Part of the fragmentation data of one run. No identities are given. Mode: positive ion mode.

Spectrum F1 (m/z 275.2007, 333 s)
- 275.201  97
- 161.133  30
- 159.117  26
- 149.096  29
- 147.117  74
- 145.101  28
- 133.101  100
- 131.086  30
- 121.101  24
- 119.086  94
- 117.070  16
- 109.102  20
- 107.086  31
- 105.070  91
- 95.086  35
- 93.070  37
- 91.055  52
- 81.070  40
- 79.055  27
- 69.071  25
- 67.055  31
- 55.055  25

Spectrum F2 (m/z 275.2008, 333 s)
- 275.201  72
- 161.133  29
- 159.117  23
- 149.096  26
- 147.117  73
- 145.101  28
- 135.117  34
- 133.101  96
- 131.086  28
- 121.101  40
- 119.086  92
- 109.102  24
- 107.086  61
- 105.070  100
- 95.086  39
- 93.070  81
- 91.055  62
- 81.070  55
- 79.055  51
- 69.071  36
- 67.055  45
- 55.055  32

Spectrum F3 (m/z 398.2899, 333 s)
- 240.232  10
- 147.117  9
- 138.091  17
- 136.076  4
- 135.117  8
- 123.117  4
- 121.101  9
- 121.065  100
- 119.086  7
- 109.102  20
- 107.086  10
- 105.070  7
- 97.102  8
- 95.086  19
- 93.070  10
- 83.086  4
- 81.070  16
- 71.086  8
- 69.070  5
- 67.055  17
- 57.071  8
- 55.055  4

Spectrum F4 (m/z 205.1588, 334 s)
- 205.159  100
- 187.148  18
- 145.101  29
- 131.086  42
- 123.081  9
- 121.101  19
- 121.065  13
- 119.086  17
- 117.070  21
- 113.964  7
- 109.101  8
- 107.086  40
- 107.049  8
- 105.070  25
- 95.086  31
- 93.070  48
- 91.055  38
- 81.070  33
- 79.055  30
- 69.071  9
- 67.055  26
- 55.055  10

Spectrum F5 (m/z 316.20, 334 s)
- 316.196  100
- 213.090  19
- 159.117  18
- 151.075  14
- 145.101  18
- 127.898  15
- 105.070  15
- 93.070  20
- 81.070  27
- 67.055  21
- 60.045  27
- 55.055  16

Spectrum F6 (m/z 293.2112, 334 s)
- 205.159  100
- 149.096  18
- 147.117  23
- 145.101  24
- 133.101  34
- 131.086  32
- 123.081  35
- 121.101  23
- 119.086  35
- 109.101  18
- 107.086  29
- 105.070  45
- 95.086  42
- 93.070  35
- 91.055  33
- 83.086  16
- 81.070  52
- 79.055  24
- 71.050  74
- 69.070  18
- 67.055  34
- 55.055  22

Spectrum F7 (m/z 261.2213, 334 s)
- 261.221  39
- 243.211  51
- 203.179  100
- 201.164  40
- 187.148  67
- 173.133  37
- 161.132  63
- 159.117  45
- 147.117  81
- 145.101  36
- 135.117  67
- 133.101  44
- 121.101  92
- 119.086  52
- 109.102  52
- 107.086  76
- 105.070  53
- 97.102  37
- 95.086  90
- 93.070  67
- 81.070  87
- 69.071  51

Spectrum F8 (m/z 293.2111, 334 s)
- 206.162  31
- 205.159  100
- 149.096  26
- 147.117  37
- 145.101  32
- 133.101  39
- 131.086  44
- 123.081  49
- 121.101  36
- 119.086  61
- 109.102  28
- 107.086  51
- 105.070  70
- 95.086  61
- 93.070  64
- 91.055  51
- 81.070  99
- 79.055  48
- 71.050  99
- 69.071  34
- 67.055  59
- 55.055  35

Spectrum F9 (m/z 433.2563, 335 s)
- 433.255  100
- 373.235  7
- 363.178  10
- 317.208  9
- 157.047  11
- 93.070  7

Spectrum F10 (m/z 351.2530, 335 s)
- 161.133  32
- 151.112  59
- 147.117  43
- 135.117  27
- 133.101  51
- 121.101  26
- 119.086  41
- 109.101  47
- 107.086  59
- 105.070  42
- 95.086  53
- 95.050  56
- 93.070  82
- 91.055  32
- 85.065  36
- 81.070  86
- 81.034  45
- 79.055  60
- 69.070  52
- 67.055  100
- 57.071  40
- 55.055  27

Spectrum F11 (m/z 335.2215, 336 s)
- 275.200  42
- 161.133  17
- 159.117  25
- 147.117  57
- 145.101  38
- 135.117  24
- 133.101  100
- 131.085  29
- 121.101  31
- 119.086  77
- 109.101  21
- 107.086  49
- 105.070  87
- 95.086  39
- 93.070  50
- 91.055  50
- 83.086  19
- 81.070  47
- 79.055  27
- 69.070  23
- 67.055  42
- 55.055  23

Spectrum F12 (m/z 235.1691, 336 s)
- 235.169  100
- 219.138  2
- 199.149  2
- 180.110  3
- 179.106  43
- 159.117  2
- 147.117  2
- 133.101  4
- 123.044  1
- 121.101  9
- 119.086  4
- 109.101  2
- 107.086  8
- 105.070  2
- 95.086  5
- 93.070  14
- 91.054  3
- 81.070  6
- 79.055  4
- 69.070  1
- 67.055  3
- 57.071  34

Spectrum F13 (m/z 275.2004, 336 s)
- 275.200  89
- 173.132  18
- 161.132  26
- 159.117  26
- 149.096  21
- 147.117  66
- 145.101  25
- 133.101  100
- 131.086  27
- 121.101  17
- 119.086  85
- 109.101  15
- 107.086  34
- 105.070  83
- 95.086  28
- 93.070  29
- 91.055  48
- 81.070  37
- 79.055  19
- 69.070  20
- 67.055  27
- 55.055  18

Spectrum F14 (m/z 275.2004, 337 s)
- 275.200  66
- 161.132  28
- 159.117  24
- 147.117  66
- 145.101  28
- 135.117  36
- 133.101  100
- 131.085  31
- 121.101  41
- 119.086  80
- 109.101  23
- 107.086  61
- 105.070  90
- 95.086  41
- 93.070  73
- 91.055  60
- 83.086  22
- 81.070  56
- 79.055  47
- 69.070  29
- 67.055  45
- 55.055  30

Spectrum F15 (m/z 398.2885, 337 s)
- 149.133  4
- 147.117  5
- 138.091  19
- 135.117  4
- 133.101  4
- 123.117  8
- 121.101  10
- 121.065  100
- 119.086  8
- 109.101  12
- 107.086  12
- 97.101  9
- 95.086  19
- 93.070  11
- 83.086  9
- 81.070  23
- 79.055  5
- 71.086  9
- 69.070  11
- 67.055  15
- 57.070  5
- 55.055  8

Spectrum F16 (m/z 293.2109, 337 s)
- 275.200  29
- 205.158  37
- 149.096  39
- 147.116  30
- 133.101  44
- 123.080  29
- 121.101  32
- 119.086  41
- 109.101  33
- 107.086  60
- 105.070  40
- 95.086  54
- 95.049  39
- 93.070  48
- 91.055  37
- 83.086  46
- 81.070  77
- 79.055  33
- 71.050  31
- 69.070  34
- 67.055  51
- 55.055  100

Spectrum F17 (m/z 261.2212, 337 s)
- 261.221  49
- 243.210  65
- 203.179  71
- 187.148  51
- 173.132  39
- 161.132  59
- 159.117  39
- 149.132  56
- 147.116  78
- 145.101  55
- 135.116  80
- 133.101  62
- 121.101  100
- 119.086  50
- 111.117  44
- 109.101  71
- 107.086  100
- 105.070  49
- 95.086  73
- 93.070  85
- 81.070  68
- 69.070  45

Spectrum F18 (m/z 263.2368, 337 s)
- 263.237  24
- 245.226  19
- 161.132  16
- 149.132  12
- 147.117  14
- 135.117  14
- 133.101  22
- 123.117  26
- 121.101  28
- 119.086  16
- 109.101  61
- 107.086  21
- 95.086  100
- 93.070  27
- 83.086  21
- 81.070  93
- 79.055  14
- 71.086  11
- 69.070  18
- 67.055  58
- 57.071  17
- 55.055  12

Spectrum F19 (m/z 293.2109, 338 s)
- 293.211  43
- 149.096  35
- 145.101  22
- 137.096  24
- 133.101  31
- 131.085  22
- 123.081  23
- 121.101  26
- 119.086  31
- 109.101  32
- 107.086  54
- 105.070  38
- 95.086  48
- 95.050  52
- 93.070  44
- 91.055  30
- 83.086  53
- 81.070  62
- 79.055  37
- 69.071  23
- 67.055  53
- 55.055  100

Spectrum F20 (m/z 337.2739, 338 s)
- 337.274  12
- 149.133  11
- 147.117  13
- 135.117  17
- 133.101  15
- 123.117  29
- 121.101  25
- 119.086  11
- 109.101  59
- 107.086  21
- 105.070  10
- 97.102  27
- 95.086  100
- 93.070  20
- 83.086  39
- 81.070  90
- 79.055  15
- 69.071  46
- 67.055  66
- 57.071  10
- 57.034  30
- 55.055  32

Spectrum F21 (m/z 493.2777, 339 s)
- 493.276  14
- 434.262  15
- 433.255  100
- 400.971  3
- 373.234  10
- 364.318  2
- 356.243  3
- 317.207  27
- 260.119  2
- 217.898  2
- 205.100  2
- 147.117  3
- 117.054  5
- 109.101  2
- 107.085  2
- 69.016  2
- 67.055  2
- 57.034  2

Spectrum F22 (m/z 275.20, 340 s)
- 275.200  91
- 173.132  15
- 161.132  23
- 159.117  25
- 149.096  25
- 147.117  66
- 145.101  28
- 133.101  100
- 131.086  25
- 119.086  85
- 117.070  16
- 109.101  16
- 107.086  32
- 105.070  86
- 95.086  28
- 93.070  34
- 91.054  52
- 81.070  36
- 79.055  28
- 69.070  25
- 67.055  32
- 55.055  23

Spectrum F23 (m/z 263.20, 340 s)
- 245.226  17
- 217.195  25
- 161.132  24
- 149.132  38
- 147.117  34
- 135.117  24
- 133.101  52
- 123.117  26
- 121.101  35
- 119.085  27
- 109.101  55
- 107.086  32
- 105.070  21
- 95.086  96
- 93.070  49
- 91.055  23
- 83.086  21
- 81.070  100
- 79.055  24
- 69.070  25
- 67.055  69
- 57.070  23

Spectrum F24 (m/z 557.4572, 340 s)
- 557.457  75
- 187.148  27
- 175.148  40
- 161.133  44
- 147.117  34
- 145.101  37
- 133.101  38
- 131.086  36
- 123.117  33
- 121.101  29
- 119.086  71
- 109.102  47
- 107.086  31
- 105.070  56
- 97.102  27
- 95.086  90
- 93.070  33
- 83.086  36
- 81.070  100
- 69.071  50
- 67.055  64
- 55.055  32

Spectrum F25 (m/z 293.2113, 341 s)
- 275.201  24
- 149.096  100
- 147.117  31
- 145.101  23
- 133.101  35
- 131.086  23
- 125.096  23
- 121.101  29
- 119.086  48
- 109.101  36
- 107.086  63
- 107.049  93
- 105.070  39
- 97.102  29
- 95.086  30
- 93.070  50
- 91.055  29
- 83.086  30
- 81.070  54
- 79.055  60
- 67.055  52
- 55.055  83

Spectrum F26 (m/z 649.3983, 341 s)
- 335.152  100
- 334.156  20
- 333.143  21
- 251.058  17
- 237.043  25
- 235.099  15
- 225.042  20
- 223.027  15
- 215.021  22
- 211.026  18
- 207.068  16
- 203.021  30
- 201.006  16
- 199.027  16
- 197.011  15
- 193.053  22
- 191.037  15
- 189.006  67
- 185.011  26
- 183.032  16
- 174.990  35
- 170.995  16

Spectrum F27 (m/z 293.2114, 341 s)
- 149.096  87
- 147.117  27
- 133.101  37
- 131.086  20
- 125.096  26
- 121.101  29
- 119.086  38
- 109.102  33
- 107.086  68
- 107.050  100
- 105.070  44
- 97.102  33
- 95.086  30
- 95.050  19
- 93.070  49
- 91.055  31
- 83.086  29
- 81.071  51
- 79.055  57
- 69.071  24
- 67.055  65
- 55.055  83

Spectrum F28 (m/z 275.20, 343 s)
- 275.201  100
- 173.133  21
- 161.133  31
- 159.117  29
- 149.096  27
- 147.117  72
- 145.101  33
- 133.101  90
- 131.086  31
- 121.101  23
- 119.086  89
- 107.086  35
- 107.049  22
- 105.070  86
- 95.086  33
- 93.070  40
- 91.055  58
- 81.070  39
- 79.055  34
- 69.070  24
- 67.055  32
- 55.055  32

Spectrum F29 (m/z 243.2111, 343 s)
- 243.211  100
- 201.164  15
- 187.148  30
- 173.132  44
- 161.132  34
- 159.117  31
- 149.132  9
- 147.117  23
- 145.101  35
- 135.117  15
- 133.101  20
- 131.086  33
- 121.101  22
- 119.086  15
- 117.070  10
- 109.101  16
- 107.086  13
- 105.070  13
- 95.086  17
- 93.070  10
- 81.070  17
- 67.055  11

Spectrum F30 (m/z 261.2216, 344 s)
- 261.221  65
- 243.211  84
- 173.132  37
- 163.148  43
- 161.133  28
- 159.117  33
- 149.132  51
- 147.117  35
- 145.101  41
- 135.117  68
- 133.101  31
- 131.086  39
- 121.101  90
- 119.086  34
- 109.101  32
- 107.086  85
- 95.086  62
- 93.070  100
- 81.070  66
- 79.055  50
- 69.071  28
- 67.055  43

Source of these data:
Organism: Euphorbiaceae
Mass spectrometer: Q-Exactive Plus
Preparation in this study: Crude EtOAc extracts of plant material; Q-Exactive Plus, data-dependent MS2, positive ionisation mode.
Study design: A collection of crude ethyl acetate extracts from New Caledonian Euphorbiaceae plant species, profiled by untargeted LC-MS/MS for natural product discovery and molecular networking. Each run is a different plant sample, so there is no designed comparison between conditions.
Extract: ethyl acetate
Method: Q-Exactive Plus, ddMS2, positive mode
Setting: New Caledonia
Material: plant crude extract
Title: New Caledonian Euphorbiaceae part1
Tags: euphorbiaceae, new-caledonia
Repository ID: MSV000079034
